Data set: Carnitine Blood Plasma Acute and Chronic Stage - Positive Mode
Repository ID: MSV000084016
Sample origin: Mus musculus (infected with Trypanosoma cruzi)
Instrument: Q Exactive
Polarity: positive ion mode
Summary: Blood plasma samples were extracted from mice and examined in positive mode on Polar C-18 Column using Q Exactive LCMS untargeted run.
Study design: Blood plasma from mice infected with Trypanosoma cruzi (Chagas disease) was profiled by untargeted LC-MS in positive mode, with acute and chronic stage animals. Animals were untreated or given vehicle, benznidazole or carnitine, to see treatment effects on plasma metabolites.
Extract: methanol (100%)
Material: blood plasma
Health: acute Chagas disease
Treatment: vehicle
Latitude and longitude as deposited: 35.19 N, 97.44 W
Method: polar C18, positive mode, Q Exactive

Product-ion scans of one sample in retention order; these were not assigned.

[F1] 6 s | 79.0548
  79.0548	100
  53.0393	27
  77.0391	8
  51.0237	6
  50.6415	1

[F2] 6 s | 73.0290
  73.0290	100
  55.0550	99
  55.0187	6
  53.0393	5
  58.0420	4

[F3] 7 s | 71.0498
  71.0497	100
  53.0394	25
  53.0030	4
  55.0549	3

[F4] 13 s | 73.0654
  55.0550	100
  55.9352	73
  71.0298	70
  73.0654	45
  56.0502	37
  56.0584	6

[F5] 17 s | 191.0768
  191.0766	100
  173.0298	35
  62.9824	9
  84.0813	5
  122.9250	3
  174.0139	1
  130.0863	1

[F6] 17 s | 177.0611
  177.0610	100
  118.0864	96
  159.9981	15
  159.0143	8
  62.9824	4
  135.0221	3
  60.0562	3

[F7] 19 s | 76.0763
  58.0658	100
  59.0736	88
  76.0762	50
  58.0295	2

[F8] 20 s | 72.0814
  55.0550	100
  72.0814	72
  57.0580	29
  56.0502	5
  53.0393	5

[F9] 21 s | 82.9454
  82.9454	100
  55.0550	5
  71.0299	2
  56.0505	1
  72.0318	1
  78.8695	1

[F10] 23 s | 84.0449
  84.0449	100
  56.0502	22

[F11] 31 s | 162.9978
  62.9824	100
  162.9977	33
  104.0426	6
  60.0814	5
  103.0392	5
  139.9818	4
  86.0324	4
  140.0298	3
  61.0849	3
  144.9875	3
  103.0953	3
  85.0290	3
  84.9601	3
  80.9456	3
  117.0551	2

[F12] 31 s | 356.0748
  236.0325	100
  356.0745	19
  62.9824	14
  194.0222	9
  92.9750	6
  86.0969	6
  192.0430	5
  116.9921	4
  132.1014	3
  70.0485	3
